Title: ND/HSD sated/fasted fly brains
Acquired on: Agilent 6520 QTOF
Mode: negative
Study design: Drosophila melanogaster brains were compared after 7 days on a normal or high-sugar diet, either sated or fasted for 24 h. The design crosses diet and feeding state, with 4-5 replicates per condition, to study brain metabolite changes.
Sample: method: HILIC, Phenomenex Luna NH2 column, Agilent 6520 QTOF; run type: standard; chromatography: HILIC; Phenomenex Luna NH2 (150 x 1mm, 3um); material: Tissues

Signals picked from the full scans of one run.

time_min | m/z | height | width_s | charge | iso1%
19.24 | 431.835 | 5.8e2 | 18 | - | -
19.24 | 199.172 | 5.3e2 | 16 | - | -
19.26 | 452.878 | 1.2e3 | 8 | - | -
19.26 | 441.880 | 7.4e2 | 32 | - | -
19.26 | 580.814 | 6.6e2 | 9 | - | -
19.26 | 698.126 | 5.7e2 | 10 | - | -
19.27 | 331.894 | 1.1e3 | 7 | - | -
19.27 | 434.865 | 1.0e3 | 6 | - | -
19.27 | 354.860 | 8.5e2 | 20 | - | -
19.27 | 353.862 | 6.6e2 | 16 | - | -
19.27 | 435.087 | 6.5e2 | 15 | - | -
19.29 | 176.932 | 1.3e3 | 34 | - | -
19.29 | 290.872 | 1.0e3 | 8 | - | -
19.29 | 311.903 | 9.6e2 | 18 | - | -
19.29 | 356.885 | 9.4e2 | 9 | - | -
19.29 | 486.851 | 5.8e2 | 7 | - | -
19.31 | 428.878 | 1.2e3 | 14 | - | -
19.31 | 1000.924 | 1.1e3 | 85 | - | -
19.31 | 442.872 | 9.3e2 | 17 | - | -
19.31 | 350.843 | 9.0e2 | 7 | - | -
19.31 | 388.971 | 8.6e2 | 14 | - | -
19.31 | 283.263 | 8.4e2 | 14 | - | -
19.31 | 196.912 | 8.4e2 | 6 | - | -
19.31 | 120.039 | 7.7e2 | 15 | - | -
19.31 | 292.089 | 6.3e2 | 12 | - | -
19.32 | 176.050 | 9.2e2 | 12 | - | -
19.32 | 520.845 | 6.3e2 | 29 | - | -
19.32 | 278.911 | 5.6e2 | 6 | - | -
19.34 | 259.921 | 1.3e3 | 25 | - | -
19.34 | 486.845 | 1.2e3 | 4 | - | -
19.34 | 517.853 | 1.0e3 | 26 | - | -
19.34 | 582.832 | 6.6e2 | 14 | - | -
19.36 | 214.917 | 1.3e3 | 24 | - | -
19.36 | 504.858 | 1.3e3 | 15 | - | -
19.36 | 114.928 | 9.6e2 | 9 | - | -
19.36 | 283.265 | 8.5e2 | 41 | - | -
19.36 | 233.047 | 6.6e2 | 11 | - | -
19.36 | 94.982 | 6.0e2 | 38 | - | -
19.36 | 399.859 | 5.5e2 | 7 | - | -
19.37 | 155.063 | 8.8e2 | 13 | - | -
